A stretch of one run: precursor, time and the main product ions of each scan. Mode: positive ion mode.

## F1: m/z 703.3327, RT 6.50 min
strong (>30%): 343.1646 593.3303 591.3162 344.1719 578.2490
medium (5-30%): 703.3270 453.1622 290.1036 466.2309 468.2453 455.1814 579.2517 415.1870 592.3195 292.1154 454.1707 467.2417 469.2534 595.3489 456.1818 299.1373 168.1026 303.1652 417.1962 470.2677
weak (<5%): 381.1432 291.1048 594.3358

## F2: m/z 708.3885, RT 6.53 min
strong (>30%): 595.3481 470.2643 596.3500 593.3318
medium (5-30%): 343.1624 344.1719 345.1801 471.2670 416.2177 290.1021 468.2464 291.1333 220.0955 580.2617 597.3535 469.2526 594.3359 292.1183 417.2190 705.3465 592.3190 581.2689 591.3203 346.1822
weak (<5%): 459.2107 583.2845 706.3516 415.1851

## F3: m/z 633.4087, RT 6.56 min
strong (>30%): 388.2843 543.3801 389.2850
medium (5-30%): 633.4101 228.1224 454.2978 200.1283 544.3764 455.2918 246.1331 271.1034 390.2897 490.3133 222.1082 412.2893 143.1205 227.1447 171.1178 224.0925 345.1785 242.1488 204.1055 166.0833 289.1511 395.2765 120.0815 220.0964 309.1672

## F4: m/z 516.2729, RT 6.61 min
strong (>30%): 162.1120
medium (5-30%): 163.1148 457.1951 454.2906 355.1629 500.3008 268.1562 182.0858 313.1621 180.0998 160.0744 188.0695 116.0163 388.2921
weak (<5%): 164.1134 343.1641 407.1547 405.2430 441.2621 453.3000 148.8774 373.2372 265.2023 267.1594 420.2632 436.2788 409.2083 207.1273

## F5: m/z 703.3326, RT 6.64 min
strong (>30%): 582.2802 580.2643 578.2487 439.1877 457.1967
medium (5-30%): 455.1794 564.2700 290.1025 456.1848 454.1680 453.1644 397.1736 581.2682 522.2582 343.1647 689.3542 703.3327 421.1764 579.2529 546.2597 379.1633 344.1749 504.2521 385.1707 411.1864 583.2840
weak (<5%): 381.1435 275.1759

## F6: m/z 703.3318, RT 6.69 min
strong (>30%): 580.2639 455.1792 581.2668
medium (5-30%): 582.2791 456.1865 578.2490 290.1014 457.1944 439.1830 703.3279 564.2684 454.1698 453.1654 397.1728 343.1653 579.2488 437.1707 448.2258 344.1703 508.2385 689.3483 411.1878 292.1176
weak (<5%): 522.2588 562.2553 382.1484 415.1841 272.0911

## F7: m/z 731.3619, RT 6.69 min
strong (>30%): 617.3301 618.3324
medium (5-30%): 493.2489 492.2459 615.3102 327.1671 202.0830 203.0865 315.1690 439.1916 173.0970 448.2650 190.0805 328.1677 245.1091 429.2180 296.1210 166.0876 367.1532 595.3574 257.1256 604.2224 453.1722 325.1472 616.3141 303.1696 440.2119 419.1187

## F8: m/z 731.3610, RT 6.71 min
strong (>30%): 617.3300
medium (5-30%): 492.2448 618.3354 439.1747 729.3268 619.3316 448.2509 315.1691 441.1924 148.0733 202.0805 493.2479 289.1524 633.2939 440.1892 343.1627 592.3220 470.2679 159.1151 168.0993 285.1339 326.1490 341.0803 367.1651 317.1953 353.2163 713.3340 295.1220

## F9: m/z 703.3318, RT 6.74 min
strong (>30%): 580.2627 455.1794 456.1863
medium (5-30%): 578.2473 582.2768 581.2678 290.1034 453.1666 457.1945 703.3325 292.1169 439.1847 579.2501 454.1742 564.2696 415.1855 344.1732 383.1563 522.2526 591.3114 397.1774 411.1820 593.3295 562.2470 437.1688 381.1458 470.2568 438.1692

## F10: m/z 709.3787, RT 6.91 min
strong (>30%): 292.1169 595.3450
medium (5-30%): 470.2621 293.1204 593.3292 417.2029 596.3518 345.1806 344.1685 418.2006 471.2691 594.3310 597.3522
weak (<5%): 343.1654 290.1030 294.1248 168.1017 126.0910 180.0998 275.1076 264.1203 274.1073 468.2427

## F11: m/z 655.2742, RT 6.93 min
strong (>30%): 655.2742
medium (5-30%): 596.2603 238.1064
weak (<5%): 391.1266 325.1515 457.1677 215.1374 180.0976 597.2538 567.7078 221.0597 238.1741 358.1624 335.2137 389.2561 395.1412 301.1540 162.1086 653.3497 273.1101 303.1774 202.0820 653.2711 432.2750 470.2667 213.1028 484.2395 126.9631

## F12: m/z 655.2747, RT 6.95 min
strong (>30%): 655.2743
medium (5-30%): 180.0982 434.2112 218.1171 238.1008 596.2651 355.1203
weak (<5%): 398.2093 301.1499 163.0354 344.1081 223.1006 462.1495 236.1293 176.1070 293.1787 652.3832 588.3893 653.3693 341.2234 421.8867 653.2364 254.0823 653.4286 323.1650 566.3291 175.1219 250.1058

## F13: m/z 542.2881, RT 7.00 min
strong (>30%): 162.1121
medium (5-30%): 483.2149 163.1157
weak (<5%): 381.1826 339.1739 103.0367

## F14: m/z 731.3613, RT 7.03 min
strong (>30%): 617.3290 618.3323 492.2460
medium (5-30%): 493.2466 202.0830 315.1663 327.1647 619.3376 367.1604 439.1828 190.0829 368.1627
weak (<5%): 281.1609 148.0745 494.2456 420.2211 203.0861 448.2468 595.3451 574.3406 440.1916 596.3467 731.3610 328.1747 470.2678 168.1015

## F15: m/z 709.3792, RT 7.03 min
strong (>30%): 595.3471 470.2632 596.3522 292.1166
medium (5-30%): 471.2652 345.1801 417.2023 597.3552 593.3340 346.1818
weak (<5%): 293.1218 418.2038 472.2653 707.3647

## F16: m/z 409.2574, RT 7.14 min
strong (>30%): 409.2533
medium (5-30%): 263.0800 133.0985 206.0798 123.0819 341.2273 309.0849 126.1068 227.1898 283.7065 334.2792 299.1439 208.0954 227.1149 352.1936 122.1033 95.0888 145.0995 182.0923 281.2210 162.0573 251.1855 297.1729 362.1559 369.2069 407.2373 131.0880 277.1094

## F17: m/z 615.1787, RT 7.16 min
strong (>30%): 615.1772
medium (5-30%): 556.1695 198.0589 557.1648 166.0844 551.2981 229.0812
weak (<5%): 351.1684 344.1655 103.0525 151.0389 597.1953 147.1140 447.2306 160.0895 367.1739 239.1169 291.1742 123.1180 492.2680 479.7138 129.1021 186.0891 391.1921 154.0471 422.2108 156.0262 174.0346

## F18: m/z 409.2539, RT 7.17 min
strong (>30%): 409.2530
medium (5-30%): 263.0802 281.0909 179.1031 390.1538 107.0874 181.1036 312.1688 287.1284 407.2320 204.0861 170.1053 309.0886 265.1473 164.1057 206.0769 291.0903 313.1740 218.1142 137.0628 219.0929 299.1440 301.1528 187.0855 215.1739 122.9967 140.1071 146.0677

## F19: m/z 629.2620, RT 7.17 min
strong (>30%): 297.1255 279.1075 273.1187 223.1436 345.1461
medium (5-30%): 146.0591 298.1274 333.1444 344.1782 253.1303 316.1473 379.2621 120.0802 279.1437 335.1100 374.3022 438.2072 466.2525 180.0997 324.1557 484.2861 519.6556 248.1262 280.1187 223.1050 386.1057 364.1900 440.2548

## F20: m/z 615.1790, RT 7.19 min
strong (>30%): 615.1776 556.1611
medium (5-30%): 299.1368 168.1046 389.1464 166.0832 558.1707 466.2408 189.9429 105.0690 261.1586 198.0572 301.1499 209.0924 488.2430 448.6525 511.6707 468.2418 145.0508 325.1621 428.2437 201.1659 298.7837 313.1212 110.0733 357.1497 529.1278 581.3183

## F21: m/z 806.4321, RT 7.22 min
strong (>30%): 806.4270 760.4229
medium (5-30%): 761.4330 679.3386 804.4084 635.3554 252.1028 162.0926 136.0732 657.7667 758.4095 372.0002 297.3498 595.3541 150.0894 287.2192 166.0881 444.3389 786.7877 521.1746 562.7305 548.2313 548.8691 666.8107 229.1491 389.1346 693.2557 186.0863

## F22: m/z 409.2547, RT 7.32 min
strong (>30%): 409.2549
medium (5-30%): 293.1788 299.1395 358.2813 341.2234 168.0979 281.1331 273.2481 297.1762 252.0698 121.1059 251.1726 257.2065 255.2018 331.2116 257.2320 128.9305 206.0558 307.1423 151.0736 137.0604 119.0888 297.1367 392.3998 196.2069 317.1848 109.1036 117.0735

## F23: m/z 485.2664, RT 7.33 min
strong (>30%): 162.1119
medium (5-30%): 426.1959 163.1164 236.1446
weak (<5%): 429.1974 157.0965 167.0830 206.0851 467.3174 342.1745 185.1258 190.0963 316.2029 411.1888 149.0132 169.1086 221.1070 345.1804 372.7366 213.1667 232.0643 235.1438 346.1947 196.1707 465.1113 325.1729 330.8499 93.0752

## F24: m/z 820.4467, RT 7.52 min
strong (>30%): 820.4485 774.4441 775.4444
medium (5-30%): 187.1090 693.3471 818.4367 510.2600 157.1376 649.3652 591.3104 357.1777 344.1644 385.1806 413.1666 367.1710 647.3432 613.3403 772.4268 485.3510 450.2303 429.1401 429.2318 695.3541 484.2805 414.2632 492.2513 168.1022 776.4671

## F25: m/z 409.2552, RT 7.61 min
strong (>30%): 409.2549
medium (5-30%): 263.1689 231.1194 295.1523 390.2177
weak (<5%): 269.1383 327.2782 343.1591 355.2612 154.1030 121.0294 246.0952 345.1801 311.2391 218.0937 321.0924 256.1111 259.1132 119.0857 105.0721 145.1035 198.0796 95.0597 101.0725 301.0177 330.1923 242.9620 243.0643

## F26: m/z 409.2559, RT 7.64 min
strong (>30%): 409.2556
medium (5-30%): 357.2786 175.1481 135.1169 147.1189 215.1787 163.1480 159.1116 161.1299 358.2810 365.2264 195.1391
weak (<5%): 255.2117 309.2595 359.2911 149.1324 314.0788 269.1363 213.1678 261.1765 340.2638 353.1968 131.0859 247.1740 185.1305 252.1250 356.2657 344.1727

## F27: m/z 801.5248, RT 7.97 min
strong (>30%): 413.2653 411.2502
medium (5-30%): 412.2529 414.2689
weak (<5%): 373.2726 391.2852

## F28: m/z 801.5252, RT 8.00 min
strong (>30%): 413.2657 411.2496
medium (5-30%): 414.2702 412.2522 437.1910
weak (<5%): 373.2718 391.2825 415.2700 431.2757

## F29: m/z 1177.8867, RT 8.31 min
strong (>30%): 357.2816 358.2832 375.2902
medium (5-30%): 785.5948 786.5970 339.2683 376.2932
weak (<5%): 359.2860

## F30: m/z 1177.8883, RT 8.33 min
strong (>30%): 357.2812 358.2831
medium (5-30%): 375.2899 785.5943 339.2687 786.5964 376.2932
weak (<5%): 359.2856

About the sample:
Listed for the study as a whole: Homo sapiens, Rattus norvegicus
MS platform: maXis
Preparation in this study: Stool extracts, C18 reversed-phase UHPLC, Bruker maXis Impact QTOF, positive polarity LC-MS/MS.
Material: stool
Method: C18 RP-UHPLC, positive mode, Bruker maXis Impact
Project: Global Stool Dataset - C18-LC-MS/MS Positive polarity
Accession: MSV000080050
